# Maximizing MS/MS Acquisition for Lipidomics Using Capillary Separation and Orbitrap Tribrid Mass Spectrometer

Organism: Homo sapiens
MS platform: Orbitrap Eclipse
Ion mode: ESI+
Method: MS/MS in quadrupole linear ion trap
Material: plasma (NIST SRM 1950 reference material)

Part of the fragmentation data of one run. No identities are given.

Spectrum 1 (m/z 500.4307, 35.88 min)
(55.9020,5.4) (73.9301,100.0) (74.9910,8.4) (81.0091,16.8) (102.0011,9.7) (123.1410,30.3) (159.0051,24.7) (184.2281,7.2) (202.1210,30.2) (203.2250,10.6) (203.8820,4.0) (230.0500,4.2) (265.2580,15.8) (277.1971,5.1) (284.1820,7.7) (325.6960,4.0) (379.2861,4.8) (381.2630,4.3) (384.7160,4.9) (412.8380,6.2) (426.0590,4.1) (441.5401,5.7) (445.2150,8.9) (476.0730,3.8) (483.5201,4.4) (484.4640,6.6) (485.1120,7.3) (495.7610,6.5)

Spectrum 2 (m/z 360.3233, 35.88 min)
(56.9940,29.8) (70.9731,22.2) (81.0080,46.1) (82.9691,15.3) (91.0160,17.0) (93.0470,13.9) (95.0350,63.5) (99.0840,17.2) (101.1041,17.4) (104.9660,18.7) (109.0570,63.0) (115.0421,26.0) (121.1400,37.3) (123.0980,14.1) (128.9740,100.0) (134.9400,13.5) (151.1100,15.8) (163.0440,34.5) (164.1691,25.1) (185.1330,79.0) (219.1820,15.5) (228.0911,20.4) (255.1981,20.0) (291.3150,16.5) (300.8040,28.1) (319.3350,24.8) (325.1070,28.7) (343.2430,31.5)

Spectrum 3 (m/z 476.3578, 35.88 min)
(73.0720,15.3) (91.0440,9.1) (102.0990,4.2) (117.0751,6.6) (148.9740,52.2) (158.9841,3.8) (167.0341,50.7) (221.0560,89.1) (223.0380,4.8) (225.0040,93.3) (227.0341,11.0) (239.0510,100.0) (281.0461,22.5) (285.0540,6.2) (295.0620,78.4) (299.0620,93.3) (313.0091,13.5) (355.0530,14.0) (364.2721,3.1) (369.2000,83.7) (381.3370,29.1)

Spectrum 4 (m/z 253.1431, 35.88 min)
(54.9411,19.4) (57.0250,100.0) (58.8870,13.1) (66.9590,15.0) (69.0130,37.5) (71.0380,29.2) (81.0480,21.4) (83.0640,32.8) (85.0490,17.9) (96.9810,44.5) (99.0050,81.6) (107.0250,14.4) (109.1140,32.0) (111.0520,13.3) (123.0450,29.2) (133.1621,21.4) (136.9830,26.8) (140.9341,67.0) (149.1770,13.6) (151.0150,21.1) (154.9820,21.5) (169.1340,13.8) (179.0690,40.8) (183.0821,13.1) (197.1290,61.4) (211.1811,16.3) (217.1201,14.4) (235.2030,20.5)

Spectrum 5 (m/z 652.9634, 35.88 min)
(266.2141,9.2) (267.2160,7.6) (284.3451,14.5) (285.3300,12.4) (303.2310,3.3) (369.4190,8.2) (469.8460,4.0) (511.9391,4.2) (553.9460,6.6) (617.6290,4.3) (635.6900,100.0)

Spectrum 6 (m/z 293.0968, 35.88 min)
(58.9170,13.0) (69.0831,5.2) (70.9450,4.6) (81.0490,3.9) (82.9101,3.7) (84.9660,3.7) (95.0550,4.6) (96.9851,8.8) (101.0400,77.0) (109.1031,8.2) (111.1031,5.6) (121.1160,6.6) (123.0260,100.0) (125.0730,6.7) (135.0631,4.5) (149.0640,28.5) (151.0110,3.4) (153.1810,5.6) (163.1421,3.5) (164.9890,4.7) (177.0621,8.1) (193.2400,4.7) (197.0750,13.2) (214.8531,5.0) (233.0291,4.3) (237.2140,5.8) (251.0570,4.8) (275.1850,8.8)

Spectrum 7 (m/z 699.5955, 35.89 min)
(71.0420,40.1) (73.0480,31.3) (74.0880,11.3) (82.9820,20.9) (85.0020,28.2) (97.0910,18.8) (104.9481,100.0) (111.1191,8.3) (149.0590,42.6) (150.0440,9.4) (167.0770,22.0) (221.0511,54.8) (222.0811,21.4) (224.9710,44.5) (225.8810,12.9) (239.0850,68.4) (239.7610,22.1) (240.0810,35.3) (295.0730,53.4) (296.1631,15.6) (299.0370,33.2) (300.0750,25.0) (313.1291,10.0) (369.0070,8.1) (369.9570,18.4) (429.2581,28.6) (582.2761,12.3) (635.7260,7.8)

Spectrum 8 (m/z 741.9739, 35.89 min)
(184.0430,9.9) (382.7300,14.7) (397.7890,7.4) (398.6861,5.6) (410.7151,35.8) (425.3430,4.8) (425.7681,14.7) (452.7230,39.2) (467.8070,21.4) (468.9070,11.4) (481.8710,14.0) (482.7440,4.9) (494.5750,15.8) (495.0000,32.4) (495.6620,10.2) (509.7780,65.2) (510.3111,4.9) (523.8461,12.6) (535.8751,5.8) (536.9880,100.0) (549.7840,4.9) (576.6741,14.0) (577.0230,7.7) (618.8721,72.2) (682.9650,4.8) (699.8730,9.7) (705.8301,5.3) (723.7620,7.0)

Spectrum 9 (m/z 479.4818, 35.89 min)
(56.9531,4.6) (68.9561,5.2) (85.0600,6.0) (88.0601,19.2) (91.1130,4.0) (97.1360,6.8) (109.0790,4.9) (123.0781,10.0) (139.0201,4.2) (142.1140,100.0) (149.1651,5.3) (167.1781,5.1) (191.1790,5.3) (202.1000,5.2) (222.1370,3.9) (223.0340,7.4) (227.0011,4.7) (229.0521,3.9) (237.1590,6.4) (240.0150,5.4) (241.1410,3.8) (297.9071,4.1) (299.9580,5.0) (302.0770,6.9) (356.2310,3.8) (372.1270,4.1) (396.0590,4.5) (412.4731,4.0)

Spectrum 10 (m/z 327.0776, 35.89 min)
(57.0700,14.0) (71.0670,3.4) (72.9940,6.4) (80.9170,3.4) (91.0420,7.2) (95.0110,3.3) (98.9670,26.6) (108.9710,4.1) (111.1220,4.3) (121.1140,3.6) (123.0910,3.8) (132.9580,4.2) (152.9791,5.7) (154.0060,8.3) (162.9240,3.1) (181.0631,3.2) (221.0510,82.7) (225.0760,29.4) (226.9801,5.9) (230.0721,8.4) (232.7440,4.3) (233.1620,3.7) (233.7730,6.7) (234.1190,6.2) (238.2230,6.0) (239.0591,100.0) (310.0990,5.5) (311.1571,5.6)

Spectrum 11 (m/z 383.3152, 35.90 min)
(57.0381,20.6) (66.9510,6.7) (68.9950,3.6) (71.0100,14.4) (83.0010,7.4) (85.0990,10.1) (95.0410,11.7) (97.0970,6.7) (109.0540,7.4) (111.0841,4.9) (113.1011,4.6) (123.0421,5.6) (135.1301,4.8) (137.0211,6.1) (197.0770,17.5) (213.0951,12.4) (249.2130,5.9) (267.1350,7.8) (322.9761,4.5) (327.0180,100.0) (355.2080,3.1) (355.6920,13.3) (356.3040,3.0)

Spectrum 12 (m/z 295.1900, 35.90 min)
(57.0331,14.3) (73.0080,20.8) (91.1021,20.6) (221.0320,6.2) (225.0540,100.0) (226.9180,14.2) (277.2310,4.5)

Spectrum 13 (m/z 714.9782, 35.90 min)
(355.2940,10.1) (355.8741,21.8) (382.8631,14.1) (383.7470,62.3) (398.4920,8.4) (398.8650,15.8) (399.7851,17.1) (424.8250,10.1) (425.7320,100.0) (426.4870,9.1) (441.3290,14.6) (466.7270,11.5) (467.8300,61.9) (480.0300,8.3) (482.6920,26.4) (483.1400,11.4) (494.7251,19.3) (509.8921,76.0) (510.4170,8.7) (513.8101,38.1) (525.9310,16.0) (540.6971,12.5) (541.7830,19.5) (563.0001,14.5) (563.6810,18.1) (577.8990,80.0) (590.8190,11.5) (605.0330,47.4)

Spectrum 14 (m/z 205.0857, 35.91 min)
(56.9150,17.7) (58.9290,13.5) (87.9750,18.1) (97.0560,35.8) (106.1020,26.4) (108.0800,17.3) (114.0241,14.3) (118.1600,13.5) (119.0750,31.9) (121.0310,39.6) (122.0051,18.7) (122.9350,14.8) (123.9751,41.1) (125.0531,12.9) (127.8850,14.8) (134.9300,23.2) (136.0780,20.6) (145.0061,16.3) (146.1750,12.9) (148.0991,17.3) (149.1551,50.1) (150.1000,100.0) (159.9440,40.4) (161.1950,14.7) (163.9561,32.0) (178.0401,20.2) (187.9910,61.3) (190.8590,16.1)

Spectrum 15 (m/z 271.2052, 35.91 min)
(55.0160,42.8) (56.9880,91.4) (69.0280,36.1) (71.0611,30.5) (81.0141,49.6) (83.0691,28.8) (85.0040,26.2) (95.1060,43.3) (99.0840,31.9) (109.0971,32.7) (123.1460,31.5) (130.0270,44.3) (131.0260,21.9) (135.0980,24.2) (142.1790,78.2) (147.0140,66.0) (149.1310,24.5) (154.9320,29.3) (169.0810,36.7) (171.0600,22.4) (183.1390,23.0) (189.1031,27.6) (197.1051,46.4) (201.2141,42.7) (211.0690,43.3) (215.2251,22.6) (229.1070,100.0) (253.1430,41.8)

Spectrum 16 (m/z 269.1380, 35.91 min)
(54.9211,47.8) (56.9911,76.0) (67.0081,8.2) (69.0120,19.7) (71.0711,41.5) (81.0340,14.0) (82.0600,6.9) (82.9450,7.4) (85.0821,16.4) (88.0810,7.0) (95.0850,8.8) (97.1190,6.7) (99.1210,100.0) (100.0130,54.0) (108.9830,9.6) (111.0641,7.7) (123.0220,9.5) (125.8881,6.5) (134.0691,7.1) (153.9561,11.4) (158.0860,38.1) (168.1821,12.2) (171.1110,9.0) (175.1561,7.2) (210.1411,12.6) (224.2730,7.3) (227.9381,19.4) (252.1961,13.4)

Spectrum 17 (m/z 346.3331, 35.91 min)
(56.9690,58.4) (66.9570,21.2) (68.9761,31.9) (70.9711,20.4) (72.0510,15.3) (74.0311,42.1) (80.9390,30.9) (85.0341,21.5) (86.9970,23.8) (97.0840,31.1) (99.0700,100.0) (111.0901,22.3) (112.0781,19.0) (114.0291,15.9) (118.9441,19.5) (121.0831,56.7) (134.9730,37.5) (141.0330,16.2) (163.1831,20.8) (183.1150,15.2) (184.9551,23.6) (199.1291,16.8) (257.0710,19.2) (267.9880,23.9) (289.9700,24.5) (298.2930,19.7) (317.9970,29.1) (318.3730,18.3)

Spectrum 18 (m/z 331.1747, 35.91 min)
(55.0511,6.9) (57.0070,10.5) (71.0400,7.3) (73.0311,4.7) (85.0210,6.3) (90.9860,10.3) (92.0540,5.5) (95.1000,13.2) (99.0250,100.0) (108.0320,14.5) (108.9931,8.2) (111.0890,4.7) (117.1200,5.1) (123.0721,5.1) (135.1151,4.3) (148.9210,4.6) (174.9120,7.2) (177.0390,5.5) (188.9970,4.8) (201.1980,4.9) (228.7790,7.2) (229.2020,4.6) (257.1461,7.4) (271.0691,18.3) (275.2920,5.8) (285.0280,4.8) (313.2231,12.7) (331.1740,40.8)

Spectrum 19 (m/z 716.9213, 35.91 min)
(357.0040,11.3) (357.9741,14.1) (372.7621,8.1) (383.9740,8.6) (384.7840,23.6) (385.8100,45.3) (399.7310,11.9) (400.0520,8.9) (400.8050,30.8) (426.7450,27.5) (427.8120,68.9) (442.7720,24.5) (468.8730,10.3) (469.8240,54.2) (484.9070,40.0) (496.8160,8.3) (510.7860,15.4) (511.9280,100.0) (515.7290,19.3) (516.0970,12.4) (522.9391,10.7) (523.8340,8.5) (543.8201,39.0) (565.0500,12.6) (565.8660,13.1) (579.9171,42.2) (592.9920,20.4) (606.9320,33.6)

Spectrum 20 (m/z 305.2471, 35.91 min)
(54.9361,10.5) (56.9921,3.1) (68.9901,44.3) (73.0221,5.2) (81.0440,6.9) (83.0391,8.6) (99.1151,11.9) (111.1281,100.0) (113.0800,20.3) (117.1181,4.7) (142.9021,8.3) (176.2100,3.8) (199.0860,3.5) (215.1200,13.1) (225.0540,3.9) (287.0571,4.9)

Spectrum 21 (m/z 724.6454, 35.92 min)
(79.0220,24.4) (118.9660,24.3) (123.0590,20.2) (146.9911,71.6) (155.2051,15.5) (183.9400,15.1) (266.1790,14.5) (332.0481,23.2) (361.2170,50.9) (364.2260,54.3) (425.2370,33.0) (451.3061,100.0) (453.2561,26.1) (479.4440,62.7) (481.4431,34.9) (495.3470,18.0) (507.3951,30.8) (521.4561,21.8) (535.5671,23.7) (541.4360,17.0) (549.5160,76.2) (559.2120,18.6) (563.4540,18.7) (578.5480,13.3) (578.8490,14.7) (591.5590,14.8) (600.5931,79.1) (629.7750,13.3)

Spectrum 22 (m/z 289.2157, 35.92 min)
(56.9980,24.9) (69.0000,28.0) (81.0140,28.8) (85.0510,33.8) (92.9510,16.6) (95.0930,36.6) (99.0340,100.0) (109.0170,26.4) (120.9850,49.0) (123.0230,19.0) (125.0881,26.8) (133.0390,21.1) (134.9921,21.3) (137.0811,20.9) (149.0830,17.7) (161.0330,26.5) (163.0500,18.5) (172.9741,31.6) (187.1281,30.4) (197.0641,18.0) (201.2530,30.5) (205.1181,18.3) (215.1621,45.7) (227.1251,19.4) (229.0210,46.9) (253.0910,28.7) (261.0540,16.9) (271.1260,73.0)

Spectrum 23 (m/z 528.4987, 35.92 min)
(85.0341,11.2) (102.1291,100.0) (104.1090,7.7) (184.0260,10.8) (528.5001,15.4)

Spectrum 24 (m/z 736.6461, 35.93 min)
(95.0511,7.1) (184.0840,100.0) (185.1251,34.2) (186.1530,21.0) (196.8180,6.8) (212.9561,19.7) (215.0600,7.4) (228.9821,82.7) (375.8860,6.8) (437.4060,15.7) (439.4090,6.5) (449.2720,41.3) (463.4590,27.6) (465.3141,15.9) (491.1541,6.6) (495.2231,12.3) (495.5831,7.2) (529.0610,4.7) (547.6221,6.4) (549.5071,11.4) (551.3071,22.8) (575.4750,5.3) (577.5580,67.0) (607.3670,26.5) (612.7471,5.3) (663.4170,15.9) (701.6351,7.0) (701.9870,6.6)

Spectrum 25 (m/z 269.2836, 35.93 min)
(54.9141,25.9) (56.9090,6.5) (69.0940,4.9) (81.0700,4.5) (83.0960,5.2) (99.0971,100.0)

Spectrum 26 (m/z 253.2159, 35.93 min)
(54.9700,23.0) (56.9091,72.3) (59.0360,16.6) (69.0550,39.2) (70.9861,24.6) (81.0320,37.5) (83.0920,31.8) (85.0710,30.0) (89.0060,21.0) (95.0391,43.6) (97.0800,24.6) (99.0050,68.1) (107.1300,19.2) (111.1510,13.9) (121.0320,16.2) (123.1320,35.0) (133.0890,19.8) (141.0750,63.5) (147.1900,17.2) (151.0610,24.0) (155.1240,15.3) (179.0900,47.5) (193.0920,15.9) (197.1510,100.0) (211.0751,28.3) (225.1570,36.3) (229.0051,33.0) (235.1480,29.4)

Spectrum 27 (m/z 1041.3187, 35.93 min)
(371.8651,28.7) (385.0431,27.2) (399.8741,17.7) (400.7150,13.8) (426.3900,22.6) (426.8200,44.3) (433.9200,10.5) (441.9130,21.8) (468.1971,7.8) (468.5530,13.4) (468.9750,35.7) (483.8980,16.7) (510.1410,13.2) (510.8881,47.1) (522.6030,8.1) (524.9850,22.3) (525.8630,46.1) (551.9220,12.3) (552.6680,7.7) (553.1110,100.0) (557.7890,9.0) (560.8070,7.4) (585.0410,28.3) (585.4480,12.0) (751.2750,9.0) (759.0701,18.3) (780.6640,12.3) (1008.6330,9.8)

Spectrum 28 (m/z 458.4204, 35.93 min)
(71.0221,6.9) (83.0400,6.2) (84.9790,4.1) (96.9190,5.0) (101.9971,4.2) (109.1450,18.8) (127.1250,100.0) (136.9591,7.6) (143.0400,4.6) (153.1920,14.2) (165.0881,5.3) (172.9860,4.7) (181.0511,28.0) (184.9851,10.2) (199.1980,21.8) (202.7730,4.5) (203.0780,51.3) (217.2441,5.9) (281.2050,4.7) (308.2350,46.0) (315.2501,10.4) (324.1970,6.4) (356.8291,11.8) (358.0271,4.4) (360.1470,4.3) (387.2061,6.8) (402.3271,5.7) (405.2601,12.0)

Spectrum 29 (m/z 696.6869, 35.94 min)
(83.0390,5.4) (235.1081,4.3) (264.3080,9.1) (282.2460,14.9) (292.3051,11.3) (300.2590,8.7) (310.3841,23.6) (328.2381,18.5) (386.7130,8.1) (428.7040,11.5) (429.1070,6.8) (443.8351,7.8) (470.7470,17.1) (484.8421,5.4) (512.7020,7.8) (513.0471,16.1) (527.8260,13.6) (553.5081,8.0) (554.7850,19.9) (555.1720,24.1) (559.9791,5.6) (587.1540,9.5) (625.4830,4.5) (633.2370,4.5) (636.9410,11.5) (660.8300,8.3) (678.7300,100.0) (679.4320,9.4)

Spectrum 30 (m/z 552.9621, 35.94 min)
(221.1190,3.9) (239.1091,3.3) (240.1250,3.9) (241.0750,4.1) (356.7570,25.9) (383.9561,6.9) (384.7650,100.0) (426.8011,69.8) (468.8481,37.9) (469.3651,3.7) (510.9320,19.5)

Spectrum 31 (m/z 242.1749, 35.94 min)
(56.9340,69.6) (57.9910,14.6) (67.0390,18.5) (80.8970,27.7) (83.0810,24.2) (86.0180,14.6) (88.0670,46.9) (94.0471,11.4) (95.0761,34.1) (111.0340,35.1) (111.9570,19.5) (114.0080,13.7) (125.0231,12.7) (130.9900,13.1) (140.1300,36.7) (141.0781,15.7) (142.0161,14.9) (158.0110,16.2) (167.0281,16.4) (169.0770,23.0) (179.8390,11.3) (181.9871,19.9) (186.0561,32.4) (196.0031,23.2) (200.1440,100.0) (214.0611,21.7) (224.1511,19.8) (224.9630,16.1)

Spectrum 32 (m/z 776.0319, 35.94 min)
(316.3670,9.6) (356.7141,22.0) (384.8701,44.4) (399.7770,16.7) (400.7680,17.4) (426.8181,56.5) (441.8810,29.3) (442.8680,10.6) (468.8921,60.2) (472.8640,13.2) (483.8370,33.1) (495.8390,17.8) (510.9160,100.0) (514.8060,60.8) (515.8170,16.7) (526.9950,24.2) (537.8750,11.5) (542.0750,8.3) (543.0031,67.2) (553.0250,21.4) (563.9660,9.4) (564.7250,10.7) (565.1270,11.1) (578.9620,60.1) (592.0131,25.0) (606.0051,44.2) (610.9110,8.6) (716.0150,62.4)

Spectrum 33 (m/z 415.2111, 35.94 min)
(72.9870,3.6) (74.0060,5.0) (85.1150,3.0) (102.1090,3.6) (111.0451,5.0) (119.0321,100.0) (120.1100,66.3) (123.1201,4.4) (129.0810,6.5) (133.0951,3.7) (151.1200,3.5) (345.8811,5.4)

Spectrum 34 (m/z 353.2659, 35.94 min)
(54.9611,21.4) (56.9680,50.3) (58.9350,12.3) (69.0091,46.5) (71.0150,34.0) (83.0850,28.5) (95.0330,28.4) (97.1150,34.7) (98.9960,100.0) (100.0720,51.5) (109.0350,14.6) (110.8820,16.5) (134.9740,30.4) (137.0890,20.8) (156.9980,14.5) (173.1380,9.6) (174.1520,9.5) (175.2140,10.1) (179.1691,10.1) (195.1991,10.6) (229.9660,24.1) (243.2521,14.3) (279.2890,13.6) (293.1320,9.6) (311.2021,13.8) (317.3191,11.9) (335.0941,41.3) (336.3180,11.0)

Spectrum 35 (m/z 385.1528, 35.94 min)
(73.0170,21.9) (91.0290,19.0) (99.1130,12.9) (162.0401,25.4) (162.9641,14.3) (167.1150,10.4) (218.0560,8.9) (220.9500,19.4) (223.0970,33.0) (225.1070,35.2) (226.0270,21.4) (226.9921,100.0) (227.9531,9.1) (229.0500,16.9) (239.0411,17.4) (241.1030,29.5) (246.0180,33.0) (297.0481,9.9) (298.0940,26.3) (299.1081,19.6) (300.8960,18.7) (301.2370,13.4) (327.3380,9.8) (331.0261,17.8) (341.3741,8.7) (358.7240,29.0) (359.1581,10.0) (370.1930,12.2)

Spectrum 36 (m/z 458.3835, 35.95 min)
(66.8971,5.0) (74.0960,9.7) (85.0830,4.1) (87.9780,14.0) (105.0470,5.3) (121.0161,6.5) (127.0670,100.0) (133.1610,4.9) (134.9901,8.4) (153.0720,12.6) (156.8830,6.1) (181.0390,35.4) (185.1170,18.8) (188.9920,4.1) (198.9700,20.8) (203.1770,64.6) (217.1940,11.5) (233.1071,3.9) (241.2401,7.7) (297.1870,3.7) (308.2690,76.2) (315.3681,5.5) (358.8560,3.9) (360.7010,7.9) (387.2491,6.3) (401.9040,4.1) (402.3350,6.0) (441.4951,6.8)

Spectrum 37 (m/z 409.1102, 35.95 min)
(57.0830,17.8) (69.0160,15.1) (71.0531,12.3) (81.0150,23.8) (85.0410,10.8) (97.0930,19.6) (101.0331,22.3) (109.1271,38.1) (110.9890,15.5) (120.0431,10.0) (123.1221,14.8) (190.1771,9.2) (203.0940,25.2) (228.9861,100.0) (271.0800,72.2) (279.1120,15.3) (286.3031,12.3) (306.8800,8.7) (331.3051,12.1) (336.8440,9.2) (348.9480,16.6) (349.3440,9.6) (352.9550,24.2) (356.7680,11.3) (363.2201,11.0) (373.2510,17.7) (380.8130,18.0) (391.8870,11.5)

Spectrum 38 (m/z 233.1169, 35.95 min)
(56.9540,54.2) (59.0090,14.7) (69.0420,7.1) (81.0330,9.0) (82.9441,7.8) (95.0831,11.2) (105.1030,8.8) (107.0990,12.4) (111.1200,7.8) (123.1210,7.5) (134.9840,12.1) (145.0981,12.1) (148.9651,8.7) (159.1091,16.5) (161.0271,7.8) (163.0080,11.7) (173.0721,19.2) (174.9510,9.6) (177.0610,21.6) (178.0140,22.7) (187.1161,10.1) (190.9980,11.6) (205.1231,6.9) (215.0660,24.8) (215.9000,6.6) (217.2501,7.9) (218.1020,6.5) (233.1201,100.0)

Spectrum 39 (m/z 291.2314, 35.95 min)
(56.9501,60.9) (58.9081,21.7) (68.9720,10.6) (81.0760,20.4) (83.0150,15.9) (85.0741,30.7) (93.1180,16.8) (95.1030,22.1) (99.0711,12.3) (104.9880,35.5) (107.1380,10.4) (109.0120,22.5) (120.9780,100.0) (123.0720,43.6) (135.1811,9.7) (137.0101,13.5) (147.1830,19.4) (148.8920,20.9) (162.9981,14.7) (171.1000,9.7) (189.1450,11.9) (197.0780,27.8) (199.0650,12.6) (203.1461,11.5) (213.1550,12.0) (231.0521,11.5) (245.2620,10.8) (273.1480,19.7)

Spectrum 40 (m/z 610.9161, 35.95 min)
(72.9661,15.5) (166.9570,12.3) (239.0500,17.6) (239.9590,11.8) (240.2770,7.9) (284.9540,7.4) (286.1971,6.8) (299.0060,27.1) (300.1541,17.8) (311.0601,6.2) (313.1211,8.3) (355.1350,81.3) (356.0140,100.0) (356.8500,13.9) (378.8130,9.6) (384.8231,11.3) (399.8880,6.7) (416.0440,13.1) (420.0021,8.1) (424.7820,8.6) (462.7230,5.9) (468.6950,7.5) (510.9641,41.9) (514.7010,20.6) (542.7690,12.4) (545.8190,5.9) (551.1161,6.6) (575.6120,7.5)

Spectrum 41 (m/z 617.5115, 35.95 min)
(161.1340,21.4) (262.2990,15.3) (263.3191,15.9) (267.1610,16.0) (310.9140,15.7) (356.8420,18.5) (357.9670,42.0) (384.7630,21.9) (386.1971,17.6) (399.6991,34.3) (400.3780,18.6) (400.9840,48.3) (401.4180,21.6) (401.9490,29.2) (427.2701,19.4) (427.6940,55.5) (428.0620,43.1) (442.9450,26.6) (444.4451,15.6) (469.6950,100.0) (484.9970,37.7) (509.8980,25.7) (511.8961,58.0) (512.2260,39.3) (526.8430,38.4) (535.9630,31.8) (553.8920,51.2) (599.6330,23.0)

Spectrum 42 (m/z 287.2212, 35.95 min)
(54.9840,16.9) (56.9600,13.6) (62.9310,12.0) (68.9751,24.6) (73.0270,12.8) (81.0711,11.7) (83.0480,7.2) (84.9970,7.4) (95.1320,5.9) (99.0551,100.0) (107.1310,5.7) (109.0680,11.6) (116.9820,15.4) (121.0261,9.6) (124.9120,10.6) (133.0030,6.3) (143.0170,8.9) (149.1761,9.0) (160.9650,24.3) (161.9561,11.8) (162.9470,7.4) (184.9741,6.1) (187.0371,6.4) (213.1560,8.0) (227.0950,13.6) (243.1690,6.7) (244.9881,6.0) (269.2000,33.2)

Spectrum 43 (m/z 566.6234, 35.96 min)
(68.9341,28.0) (71.0800,35.6) (85.0800,52.4) (95.1001,26.6) (96.0730,29.4) (97.1350,26.9) (111.0560,42.6) (118.9100,29.1) (123.0840,27.5) (124.9160,30.7) (138.9760,29.0) (282.2270,99.6) (300.1131,29.1) (310.2801,51.0) (311.3741,39.9) (382.7191,30.2) (459.0670,36.5) (476.4730,26.2) (482.7560,65.4) (485.4620,35.5) (496.7491,47.1) (497.0571,59.0) (505.6171,28.2) (510.7340,26.7) (524.3450,69.6) (524.7330,46.1) (548.4220,100.0) (549.5901,33.2)

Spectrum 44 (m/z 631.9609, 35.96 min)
(262.2180,32.3) (264.2050,100.0) (265.2470,51.2) (355.0150,26.2) (358.3150,24.5) (381.9670,65.3) (382.6830,70.6) (383.0470,23.8) (396.1721,30.2) (423.8280,82.7) (438.1861,31.9) (465.8021,86.1) (466.7710,29.3) (470.8121,24.3) (479.8621,29.7) (480.7440,34.0) (481.0970,27.6) (499.0290,38.8) (503.9730,24.5) (507.7660,66.0) (508.8621,56.6) (522.8041,55.1) (523.2930,26.0) (540.9400,35.9) (549.7701,40.2) (550.2100,53.5) (554.7820,25.5) (613.6880,29.9)

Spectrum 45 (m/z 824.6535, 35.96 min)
(86.0480,4.1) (104.1050,3.3) (184.0560,100.0) (184.9951,18.2) (306.1051,6.7) (642.6561,7.0) (648.6821,4.2) (766.5650,7.5)

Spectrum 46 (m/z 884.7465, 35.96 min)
(95.0740,3.7) (173.8901,3.3) (184.0280,100.0) (185.0771,9.1) (251.2700,3.5) (287.9640,4.3) (337.1931,6.6) (443.9671,4.0) (497.4300,4.9) (502.5670,5.9) (537.0140,3.1) (587.6180,3.1) (680.7060,3.4) (687.2010,3.5) (698.2790,4.0) (715.8660,3.0) (725.3531,3.7) (747.5211,4.9) (787.8070,3.7) (800.3580,3.9) (867.8240,5.5)

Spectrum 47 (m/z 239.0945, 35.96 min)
(44.9270,26.4) (54.9511,13.1) (56.9660,35.5) (59.0340,12.5) (68.9630,21.4) (72.9361,29.4) (80.8900,11.9) (83.0911,16.2) (89.0590,25.2) (90.9930,22.0) (91.9190,21.9) (95.1170,21.4) (97.0711,23.4) (100.0900,14.1) (103.0180,12.5) (106.0010,18.6) (106.9541,11.9) (109.0440,18.6) (111.1231,12.8) (120.0290,18.7) (126.1651,11.7) (140.0800,13.5) (142.1521,12.3) (183.0961,18.7) (195.2250,13.4) (198.0250,31.7) (212.0791,18.1) (222.1320,100.0)

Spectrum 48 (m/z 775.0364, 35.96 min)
(184.0440,17.9) (225.0341,6.3) (239.0001,8.5) (314.3340,53.1) (315.3230,100.0) (355.7721,20.7) (398.8150,9.1) (425.7730,44.2) (440.7841,16.9) (466.8000,13.6) (467.7730,41.7) (468.2081,7.4) (482.8490,29.5) (495.0760,6.8) (509.9211,72.9) (513.7860,33.8) (514.8201,8.2) (524.9590,7.5) (525.8860,11.6) (541.9380,46.2) (551.9641,16.4) (563.8810,11.7) (577.8870,39.9) (590.9641,17.2) (604.9951,33.3) (609.9371,6.7) (714.6400,8.6) (715.0571,33.3)

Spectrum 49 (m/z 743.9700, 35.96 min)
(184.0031,11.4) (356.9081,5.4) (399.8370,7.1) (400.8440,4.2) (412.9020,21.1) (426.7371,16.8) (427.7310,27.5) (428.8730,12.9) (441.6761,9.1) (454.9780,34.8) (469.4850,5.2) (469.9750,21.9) (470.8340,5.2) (483.8880,11.5) (484.8900,4.2) (496.0341,4.9) (496.9080,58.8) (510.8660,5.0) (511.3940,12.2) (511.9351,70.9) (514.7360,4.2) (525.8210,17.2) (538.3150,6.0) (538.9340,100.0) (578.8381,17.5) (620.8500,88.3) (701.4471,4.3) (701.9921,6.7)

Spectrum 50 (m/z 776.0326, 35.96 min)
(358.9070,12.3) (386.7670,46.7) (400.7561,7.8) (401.7291,22.2) (402.9311,10.9) (426.7550,8.3) (427.8830,13.9) (428.6780,58.5) (443.7921,27.5) (469.7890,10.5) (470.1581,9.9) (470.8900,48.6) (485.8491,33.9) (486.8681,11.4) (511.8640,20.7) (512.9440,100.0) (516.8450,62.4) (517.9670,15.5) (528.8160,21.5) (543.9171,16.5) (544.8880,71.8) (554.8730,10.5) (565.8440,8.6) (580.9690,53.3) (593.9250,34.6) (608.0571,39.7) (612.9960,11.1) (718.0330,60.3)

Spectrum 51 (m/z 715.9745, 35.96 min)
(356.8580,35.4) (384.7510,70.6) (399.7501,33.4) (400.7380,17.0) (425.8840,14.7) (426.8051,84.3) (440.7400,9.0) (441.7961,36.9) (442.8310,8.1) (467.8630,10.1) (468.9130,65.0) (472.8170,12.6) (483.9120,37.4) (494.7940,7.6) (495.9020,8.3) (510.9950,100.0) (514.8500,39.6) (515.9770,7.6) (521.8550,8.9) (526.9180,11.7) (536.8751,10.4) (542.9720,40.9) (563.9630,14.9) (564.7610,12.3) (565.1390,8.2) (578.9691,58.8) (591.9451,23.9) (605.9750,50.4)
